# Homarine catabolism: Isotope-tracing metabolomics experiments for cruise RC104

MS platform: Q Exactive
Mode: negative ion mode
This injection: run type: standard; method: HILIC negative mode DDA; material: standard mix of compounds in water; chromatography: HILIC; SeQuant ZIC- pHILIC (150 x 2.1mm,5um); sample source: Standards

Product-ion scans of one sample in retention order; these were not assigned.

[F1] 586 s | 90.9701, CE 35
ms2 <- data.frame(mz = c(50.0024, 59.0126, 59.9662, 64.0181, 69.9582, 73.0981, 74.9896, 75.9610, 90.9702),
  abundance = c(9, 1, 4, 2, 1, 1, 23, 2, 100))

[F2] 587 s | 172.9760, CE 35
ms2 <- data.frame(mz = c(74.9926, 90.9702, 132.0558, 132.9833, 154.9465, 172.9762),
  abundance = c(28, 6, 4, 61, 100, 58))

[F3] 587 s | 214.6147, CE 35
ms2 <- data.frame(mz = c(63.9612, 64.9691, 65.9570, 66.9649, 92.0494, 93.0332, 93.0527, 132.9834, 138.0386, 142.9964, 144.0000, 146.0966, 147.0999, 148.1123, 148.9609, 149.1156, 150.1191, 158.0076),
  abundance = c(6, 12, 54, 100, 27, 3, 6, 4, 19, 41, 5, 31, 10, 48, 7, 15, 6, 17))

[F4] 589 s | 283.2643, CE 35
ms2 <- data.frame(mz = c(61.9872, 150.0413, 151.0448, 283.2644),
  abundance = c(67, 6, 5, 100))

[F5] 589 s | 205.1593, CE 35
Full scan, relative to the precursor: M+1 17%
ms2 <- data.frame(mz = c(125.8990, 166.0535, 205.1594),
  abundance = c(1, 1, 100))

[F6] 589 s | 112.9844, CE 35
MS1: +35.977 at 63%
ms2 <- data.frame(mz = c(68.9946, 112.9843),
  abundance = c(100, 5))

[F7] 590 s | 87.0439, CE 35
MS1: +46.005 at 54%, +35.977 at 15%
ms2 <- data.frame(mz = c(66.7009, 67.1050, 67.2748, 69.0006, 70.1049, 73.2077, 74.4166, 87.0439),
  abundance = c(3, 3, 2, 3, 2, 3, 2, 100))

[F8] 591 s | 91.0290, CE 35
ms2 <- data.frame(mz = c(50.0025, 54.9079, 54.9852, 59.9661, 64.0056, 64.0181, 65.0132, 74.9896, 75.9611, 91.0290),
  abundance = c(21, 2, 2, 6, 2, 4, 2, 53, 6, 100))

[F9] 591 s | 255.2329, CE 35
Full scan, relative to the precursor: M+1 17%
ms2 <- data.frame(mz = c(212.0829, 255.2330),
  abundance = c(1, 100))

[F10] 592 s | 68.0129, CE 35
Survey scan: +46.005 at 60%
ms2 <- data.frame(mz = c(50.0024, 55.1066, 55.9187, 65.9974, 68.0130),
  abundance = c(34, 1, 1, 3, 100))

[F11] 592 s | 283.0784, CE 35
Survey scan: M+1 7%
ms2 <- data.frame(mz = c(61.9872, 150.0412),
  abundance = c(100, 3))

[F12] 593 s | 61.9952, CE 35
ms2 <- data.frame(mz = c(61.9872, 61.9952),
  abundance = c(100, 22))

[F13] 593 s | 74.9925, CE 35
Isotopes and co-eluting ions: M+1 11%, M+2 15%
ms2 <- data.frame(mz = c(59.9662, 74.9926),
  abundance = c(1, 100))

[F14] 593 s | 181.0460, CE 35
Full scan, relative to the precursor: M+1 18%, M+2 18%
ms2 <- data.frame(mz = c(74.9926, 75.9934, 80.9157, 95.0603, 126.0035, 129.0033, 129.9986, 140.9646, 141.0661, 153.0511, 156.0146, 158.9753, 179.0306, 181.0462),
  abundance = c(51, 2, 2, 2, 2, 4, 4, 17, 10, 3, 2, 4, 19, 100))

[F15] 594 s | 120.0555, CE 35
ms2 <- data.frame(mz = c(61.9872, 65.0133, 71.0126, 79.0289, 93.0335, 120.0556),
  abundance = c(7, 3, 2, 5, 2, 100))

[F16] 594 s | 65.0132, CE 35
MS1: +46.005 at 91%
ms2 <- data.frame(mz = c(64.0055, 64.9691, 65.0133),
  abundance = c(2, 1, 100))

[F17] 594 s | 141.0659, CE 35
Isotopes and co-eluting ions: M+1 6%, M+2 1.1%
ms2 <- data.frame(mz = c(63.9613, 70.0381, 72.8782, 74.9926, 75.9934, 79.0522, 86.0235, 141.0660),
  abundance = c(2, 1, 1, 23, 1, 1, 2, 100))

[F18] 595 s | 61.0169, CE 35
ms2 <- data.frame(mz = c(60.9919),
  abundance = c(100))

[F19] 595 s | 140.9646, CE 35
ms2 <- data.frame(mz = c(63.9611, 74.9926, 86.0234),
  abundance = c(5, 100, 6))

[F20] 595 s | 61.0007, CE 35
ms2 <- data.frame(mz = c(60.9919),
  abundance = c(100))

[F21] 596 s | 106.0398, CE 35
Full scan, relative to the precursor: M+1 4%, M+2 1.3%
ms2 <- data.frame(mz = c(59.9953, 64.0181, 65.0133, 79.0289, 103.9190, 106.0399),
  abundance = c(4, 10, 14, 1, 1, 100))

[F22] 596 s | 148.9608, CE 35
ms2 <- data.frame(mz = c(74.9926, 91.9348, 106.0400, 125.9048, 126.9475, 131.8334, 148.9610),
  abundance = c(62, 3, 3, 2, 3, 2, 100))

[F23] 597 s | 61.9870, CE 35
ms2 <- data.frame(mz = c(61.9872, 61.9952),
  abundance = c(100, 23))

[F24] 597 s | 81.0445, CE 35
ms2 <- data.frame(mz = c(58.9911, 64.0181, 65.0133, 81.0446),
  abundance = c(1, 4, 20, 100))

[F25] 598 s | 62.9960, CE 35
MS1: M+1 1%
ms2 <- data.frame(mz = c(62.9961),
  abundance = c(100))

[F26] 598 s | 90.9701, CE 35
ms2 <- data.frame(mz = c(50.0024, 59.0127, 59.9661, 64.0181, 73.9474, 74.9896, 75.9610, 76.0254, 76.9643, 85.0987, 90.9702),
  abundance = c(8, 1, 3, 2, 1, 23, 3, 1, 1, 1, 100))

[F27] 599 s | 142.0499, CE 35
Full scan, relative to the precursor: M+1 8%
ms2 <- data.frame(mz = c(70.0763, 73.0690, 74.9927, 75.9934, 76.9902, 92.1006, 100.0580, 112.8849, 142.0500),
  abundance = c(2, 1, 2, 17, 10, 2, 1, 1, 100))

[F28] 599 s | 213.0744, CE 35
ms2 <- data.frame(mz = c(63.9612, 64.9691, 65.9685, 66.9649, 92.0494, 93.0527, 136.0428, 137.0463, 141.0006, 142.0043, 146.0969, 147.0999, 148.1123, 149.1156, 156.0115, 157.0153, 213.0781),
  abundance = c(10, 21, 2, 1, 3, 3, 3, 2, 3, 4, 1, 7, 2, 12, 2, 2, 100))

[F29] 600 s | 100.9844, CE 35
ms2 <- data.frame(mz = c(51.9559, 56.9946, 57.0333, 58.0286, 60.9918, 73.0281, 74.9926, 87.8819),
  abundance = c(13, 86, 38, 50, 49, 14, 100, 16))

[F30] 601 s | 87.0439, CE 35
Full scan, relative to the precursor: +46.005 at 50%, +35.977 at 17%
ms2 <- data.frame(mz = c(54.9656, 70.0273, 73.0407, 73.0556, 87.0440),
  abundance = c(2, 3, 3, 3, 100))

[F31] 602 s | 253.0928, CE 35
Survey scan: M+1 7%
ms2 <- data.frame(mz = c(55.0177, 57.0334, 59.0127, 71.0127, 73.0283, 83.0126, 85.0283, 87.0075, 89.0232, 91.0389, 95.0127, 99.0075, 101.0232, 113.0233, 119.0339, 143.0342, 159.0291, 161.0447, 253.0930),
  abundance = c(4, 3, 72, 96, 30, 14, 44, 4, 43, 20, 7, 13, 100, 47, 17, 7, 12, 56, 83))

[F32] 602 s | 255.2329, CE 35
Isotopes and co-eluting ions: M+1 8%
ms2 <- data.frame(mz = c(217.0526, 217.0654, 255.2329),
  abundance = c(1, 1, 100))

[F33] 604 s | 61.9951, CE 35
ms2 <- data.frame(mz = c(61.9872, 61.9952),
  abundance = c(100, 23))

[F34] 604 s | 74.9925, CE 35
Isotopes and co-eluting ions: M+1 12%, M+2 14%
ms2 <- data.frame(mz = c(74.9926),
  abundance = c(100))

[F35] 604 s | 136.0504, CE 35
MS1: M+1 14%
ms2 <- data.frame(mz = c(54.0448, 63.9613, 64.0180, 69.9323, 72.9245, 75.0078, 76.0110, 86.9734, 96.0317, 99.9649, 106.0398, 109.0395, 128.0833, 136.0508),
  abundance = c(29, 50, 33, 39, 42, 39, 49, 29, 62, 30, 60, 60, 35, 100))

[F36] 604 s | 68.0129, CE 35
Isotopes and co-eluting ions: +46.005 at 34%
ms2 <- data.frame(mz = c(50.0024, 65.9973, 68.0130),
  abundance = c(35, 3, 100))

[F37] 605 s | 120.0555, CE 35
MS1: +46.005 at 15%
ms2 <- data.frame(mz = c(61.9871, 65.9973, 77.8924, 78.9992, 79.9561, 94.9918, 120.0556),
  abundance = c(4, 3, 2, 3, 10, 3, 100))

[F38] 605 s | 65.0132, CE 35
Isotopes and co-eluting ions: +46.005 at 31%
ms2 <- data.frame(mz = c(63.9612, 64.0055, 64.9690, 65.0133),
  abundance = c(1, 2, 1, 100))

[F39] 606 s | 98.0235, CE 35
ms2 <- data.frame(mz = c(70.0286, 70.0305, 81.9520, 86.0521, 95.9792, 98.0236),
  abundance = c(5, 4, 4, 3, 4, 100))

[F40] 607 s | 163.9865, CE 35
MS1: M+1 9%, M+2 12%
ms2 <- data.frame(mz = c(94.9796, 124.0063, 152.9705),
  abundance = c(26, 22, 100))

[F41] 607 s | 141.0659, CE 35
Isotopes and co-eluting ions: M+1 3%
ms2 <- data.frame(mz = c(63.9613, 74.9926, 75.9933, 79.9562, 141.0660),
  abundance = c(7, 87, 5, 6, 100))

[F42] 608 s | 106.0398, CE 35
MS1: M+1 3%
ms2 <- data.frame(mz = c(59.9939, 59.9954, 64.0181, 65.0133, 100.9014, 106.0399),
  abundance = c(1, 3, 11, 14, 1, 100))

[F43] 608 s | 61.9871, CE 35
ms2 <- data.frame(mz = c(61.9872, 61.9952),
  abundance = c(100, 23))

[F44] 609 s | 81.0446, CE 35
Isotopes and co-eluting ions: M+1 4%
ms2 <- data.frame(mz = c(64.0181, 65.0133, 81.0446),
  abundance = c(5, 19, 100))

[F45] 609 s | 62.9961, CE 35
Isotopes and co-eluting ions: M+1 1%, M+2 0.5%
ms2 <- data.frame(mz = c(62.9962),
  abundance = c(100))

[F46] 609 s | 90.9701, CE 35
ms2 <- data.frame(mz = c(50.0024, 53.0441, 53.9607, 59.9661, 64.0181, 65.0133, 74.9896, 75.9610, 88.0756, 90.9702),
  abundance = c(9, 1, 1, 3, 3, 1, 25, 1, 1, 100))

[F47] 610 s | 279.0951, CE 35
ms2 <- data.frame(mz = c(63.9932, 70.0189, 83.9928, 93.9246, 99.9879, 111.9880, 129.9986, 192.0623, 198.0137, 206.0782, 208.0575, 210.0733, 226.0682, 226.9737, 236.0526, 250.0682, 254.0640, 277.0797, 279.0950),
  abundance = c(2, 2, 4, 2, 12, 6, 39, 4, 2, 2, 13, 2, 44, 3, 27, 43, 2, 6, 100))

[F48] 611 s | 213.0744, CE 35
ms2 <- data.frame(mz = c(63.9613, 64.9691, 65.9685, 66.9649, 92.0494, 93.0527, 136.0428, 137.0464, 141.0007, 142.0042, 146.0968, 147.1000, 148.1123, 149.1156, 156.0118, 157.0153, 213.0781),
  abundance = c(9, 20, 2, 1, 3, 3, 3, 2, 3, 5, 1, 7, 1, 11, 1, 2, 100))

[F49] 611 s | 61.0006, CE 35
ms2 <- data.frame(mz = c(60.9919),
  abundance = c(100))

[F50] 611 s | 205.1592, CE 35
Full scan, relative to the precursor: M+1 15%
ms2 <- data.frame(mz = c(125.0171, 166.0537, 189.1279, 205.1594),
  abundance = c(1, 1, 1, 100))

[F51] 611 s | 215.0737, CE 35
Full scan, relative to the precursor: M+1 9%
ms2 <- data.frame(mz = c(64.9691, 65.9570, 66.9649, 92.0493, 93.0528, 132.9835, 138.0388, 139.0420, 142.9965, 143.9999, 144.0079, 147.1000, 148.9611, 149.1156, 158.0077, 159.0111, 171.0190, 172.0034, 174.9402, 192.9518, 215.0737),
  abundance = c(1, 11, 21, 2, 4, 1, 3, 2, 4, 5, 3, 9, 4, 12, 1, 3, 1, 1, 1, 1, 100))

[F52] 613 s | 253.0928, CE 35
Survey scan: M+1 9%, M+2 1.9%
ms2 <- data.frame(mz = c(55.0177, 59.0126, 71.0126, 73.0283, 83.0126, 85.0283, 87.0075, 89.0232, 91.0388, 95.0125, 99.0076, 101.0232, 113.0233, 119.0339, 143.0340, 159.0291, 161.0447, 179.0552, 253.0929),
  abundance = c(3, 81, 91, 34, 13, 37, 3, 41, 21, 6, 12, 100, 43, 15, 8, 10, 61, 4, 87))

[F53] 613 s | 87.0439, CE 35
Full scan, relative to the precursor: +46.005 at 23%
ms2 <- data.frame(mz = c(52.7399, 58.5077, 67.1663, 67.6196, 70.0763, 76.4444, 87.0440),
  abundance = c(3, 3, 3, 3, 4, 3, 100))

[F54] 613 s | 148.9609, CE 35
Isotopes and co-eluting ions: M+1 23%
ms2 <- data.frame(mz = c(65.0134, 74.9926, 106.0400, 148.9610),
  abundance = c(3, 56, 4, 100))

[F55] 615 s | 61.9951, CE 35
ms2 <- data.frame(mz = c(61.9872, 61.9952),
  abundance = c(100, 23))

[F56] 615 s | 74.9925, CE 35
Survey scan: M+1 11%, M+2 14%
ms2 <- data.frame(mz = c(74.9926),
  abundance = c(100))

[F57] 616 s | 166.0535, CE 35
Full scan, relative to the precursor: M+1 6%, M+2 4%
ms2 <- data.frame(mz = c(79.9562, 80.9640, 154.9678, 166.0536),
  abundance = c(46, 4, 3, 100))

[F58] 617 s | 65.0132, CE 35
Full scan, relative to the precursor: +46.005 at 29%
ms2 <- data.frame(mz = c(64.0055, 64.9691, 65.0133),
  abundance = c(2, 2, 100))

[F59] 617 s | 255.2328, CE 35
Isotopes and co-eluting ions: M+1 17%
ms2 <- data.frame(mz = c(59.0127, 71.0127, 101.0233, 163.0495, 255.2331),
  abundance = c(1, 1, 1, 1, 100))

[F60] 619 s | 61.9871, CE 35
ms2 <- data.frame(mz = c(61.9872, 61.9952),
  abundance = c(100, 23))

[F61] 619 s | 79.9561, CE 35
ms2 <- data.frame(mz = c(79.9562),
  abundance = c(100))

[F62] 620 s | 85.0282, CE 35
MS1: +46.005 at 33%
ms2 <- data.frame(mz = c(72.9090, 85.0283),
  abundance = c(9, 100))

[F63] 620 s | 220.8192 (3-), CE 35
ms2 <- data.frame(mz = c(54.4378, 57.1614, 61.7302, 64.2803, 74.9619, 74.9926, 87.9027, 98.7906, 101.1991, 127.2541, 141.0119, 186.4391, 207.8204, 228.2597, 233.9338, 248.5186, 314.9387, 335.9553, 402.9298, 603.2282, 637.4968, 651.9383),
  abundance = c(25, 25, 28, 27, 33, 100, 30, 28, 27, 27, 92, 28, 29, 34, 58, 30, 28, 27, 30, 30, 29, 34))
